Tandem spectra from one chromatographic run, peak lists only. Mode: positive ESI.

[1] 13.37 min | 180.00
strong (>30%): 79.0544 108.0799

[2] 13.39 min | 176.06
strong (>30%): 133.0670 158.0412

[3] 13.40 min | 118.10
strong (>30%): 58.0644 59.0732
medium (5-30%): 55.9339 59.9297 61.9267 72.9374 76.9333
weak (<5%): 57.8895 57.9352 71.9283 89.9352

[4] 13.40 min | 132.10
strong (>30%): 62.9299
medium (5-30%): 61.9277 73.9389 102.9542 103.9542
weak (<5%): 63.9251 113.9560

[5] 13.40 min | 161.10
strong (>30%): 77.0391 91.0551 103.0552 105.0747 115.0533 119.0821 133.0597
medium (5-30%): 65.0399 79.0515 117.0698 128.0568 128.0719 131.0839

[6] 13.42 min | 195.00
strong (>30%): 77.0371 95.0490 121.0284 149.0591 167.0701
medium (5-30%): 51.0244 65.0379 91.0595 93.0328 123.0818 135.1163 163.0778
weak (<5%): 50.0154 67.0513 79.0559 123.0288 136.0441 139.0360 152.0586

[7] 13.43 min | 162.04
strong (>30%): 73.0289 116.0714 146.0914
medium (5-30%): 57.9328 70.0639 98.9620 126.9691 131.0687
weak (<5%): 58.9415 134.0713

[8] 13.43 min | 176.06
strong (>30%): 160.1111

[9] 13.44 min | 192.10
strong (>30%): 79.0535 110.0698

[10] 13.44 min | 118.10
strong (>30%): 58.0647
medium (5-30%): 59.0730 59.9304 61.9278 72.9353 76.9325
weak (<5%): 55.9342 71.9298 89.9413

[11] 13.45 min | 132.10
strong (>30%): 62.9292 103.9610
medium (5-30%): 61.9279
weak (<5%): 90.8997

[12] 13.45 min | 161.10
strong (>30%): 119.0857 133.0674
medium (5-30%): 91.0528 105.0691 117.0715 146.0823

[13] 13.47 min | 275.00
strong (>30%): 77.0408 131.0784 147.1075 171.0981
medium (5-30%): 173.1336

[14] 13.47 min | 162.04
strong (>30%): 70.0679 73.0292 116.0696
medium (5-30%): 57.9383 91.0557 99.9705 134.0694 147.0945
weak (<5%): 58.9424 146.0929

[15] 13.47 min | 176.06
strong (>30%): 131.0781 160.1125

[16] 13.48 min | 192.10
strong (>30%): 192.1402

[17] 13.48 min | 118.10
strong (>30%): 58.0657
medium (5-30%): 59.0738 59.9311 61.9267 72.9360 76.9323

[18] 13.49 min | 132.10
strong (>30%): 62.9295 103.9560
medium (5-30%): 72.9394 102.9577

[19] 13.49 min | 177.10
strong (>30%): 65.0415 91.0535 94.8968 121.0303 135.9284 149.0202
medium (5-30%): 115.0518 131.0870
weak (<5%): 77.0369

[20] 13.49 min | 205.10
strong (>30%): 123.0792
medium (5-30%): 67.0528 77.0409 93.0669 107.0897 119.0813 135.0847 149.0224 172.0818 190.1068 202.9899
weak (<5%): 105.0740 133.0604

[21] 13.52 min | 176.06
strong (>30%): 93.9003 145.0892

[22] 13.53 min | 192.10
strong (>30%): 192.1738

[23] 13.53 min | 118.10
strong (>30%): 58.0649
medium (5-30%): 57.9353 59.0723 59.0812 59.9293 61.9270 71.9326 72.9370 76.9308
weak (<5%): 55.9361 76.9405 89.9253 89.9410

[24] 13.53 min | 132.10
strong (>30%): 62.9283
medium (5-30%): 61.9266 63.9252 90.9020 103.9486 103.9556

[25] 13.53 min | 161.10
strong (>30%): 105.0735 133.0649 133.1039
medium (5-30%): 103.0532 119.0896 146.0702

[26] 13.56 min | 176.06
strong (>30%): 93.9008 134.9286

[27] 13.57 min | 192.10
strong (>30%): 77.0381 79.0543 91.0507
medium (5-30%): 73.0278

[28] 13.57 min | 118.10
strong (>30%): 58.0652 76.9338
medium (5-30%): 55.9336 58.9428 59.0720 59.9305 61.9282 72.9379
weak (<5%): 57.9364

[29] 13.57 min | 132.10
strong (>30%): 62.9297 103.9546
medium (5-30%): 61.9267 90.9021

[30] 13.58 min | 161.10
strong (>30%): 91.0548 105.0710 119.0903 133.0643 146.0935
medium (5-30%): 57.9338 128.0588 131.0576

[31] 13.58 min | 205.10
strong (>30%): 123.0816
medium (5-30%): 67.0539 77.0429 79.0562
weak (<5%): 55.0561 65.0359 112.9858 115.0568 119.0456 145.1013

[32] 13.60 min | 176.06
strong (>30%): 93.9031
medium (5-30%): 59.9280

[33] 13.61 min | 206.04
strong (>30%): 124.0794

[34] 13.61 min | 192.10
strong (>30%): 67.0544 134.0943 135.0760 149.1150
medium (5-30%): 57.0726

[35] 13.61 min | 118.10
strong (>30%): 58.0650
medium (5-30%): 59.0735 59.9302 61.9254 76.9322 89.9374
weak (<5%): 55.9335 57.9305 58.9415 91.0569 98.9614

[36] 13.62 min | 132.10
strong (>30%): 62.9287
medium (5-30%): 61.9260 77.0353 90.9018 103.9511 103.9596
weak (<5%): 102.9538

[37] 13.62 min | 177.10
strong (>30%): 91.0512 91.0661 94.9000 121.0980 135.9247 149.0199
medium (5-30%): 57.9328 65.0359 65.0397 79.0513 100.9558 103.0562 107.0860 121.0265 131.0882 135.0826

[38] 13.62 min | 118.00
strong (>30%): 58.0660 59.0730
medium (5-30%): 55.9327 59.9289 61.9254 71.9371 72.9364 76.9346
weak (<5%): 89.9314

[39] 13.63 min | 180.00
strong (>30%): 180.1111 180.1537

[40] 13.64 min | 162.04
strong (>30%): 73.0283
medium (5-30%): 70.0645 116.0670 116.0774 132.0837 146.0902
weak (<5%): 116.0516 146.1026

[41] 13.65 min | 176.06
strong (>30%): 160.1109

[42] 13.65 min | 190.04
strong (>30%): 62.9279

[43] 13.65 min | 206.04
strong (>30%): 124.0786
medium (5-30%): 123.0795

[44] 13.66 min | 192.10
strong (>30%): 65.0404 79.0564 92.0605

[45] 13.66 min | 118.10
strong (>30%): 58.0658 59.0735
medium (5-30%): 59.9309 61.9273 71.9285 72.9361 76.9327

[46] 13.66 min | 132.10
strong (>30%): 62.9288 103.9556
medium (5-30%): 90.9048
weak (<5%): 61.9267 63.9318

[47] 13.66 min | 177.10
strong (>30%): 65.0347 91.0530 93.0709 107.0882 135.9252 149.0255 149.0972
medium (5-30%): 77.0394 79.0558 121.0986 129.0645

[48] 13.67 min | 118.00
strong (>30%): 58.0652 59.0728 76.9323
medium (5-30%): 59.9284 59.9332 61.9286 72.9370 99.9521
weak (<5%): 58.9451

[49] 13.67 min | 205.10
strong (>30%): 123.0827
medium (5-30%): 149.0241
weak (<5%): 67.0515 67.0582 77.0357 79.0527 103.0529 115.0524 121.0974

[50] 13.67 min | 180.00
strong (>30%): 180.1768

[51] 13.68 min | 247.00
strong (>30%): 118.9206 145.0997 147.1131 165.0882
medium (5-30%): 151.1449

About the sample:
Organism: Mus musculus
Acquired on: ABI Sciex 5600 TripleTOF
Preparation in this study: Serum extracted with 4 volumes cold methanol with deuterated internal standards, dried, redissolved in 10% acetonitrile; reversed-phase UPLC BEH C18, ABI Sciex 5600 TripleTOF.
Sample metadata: treatment: none (chow diet); genotype: Ahr heterozygous (Ahr+/-); material: serum; chromatography: Reversed phase; ACQUITY UPLC BEH C18 (100 x 2.1mm,1.7um)
Dataset: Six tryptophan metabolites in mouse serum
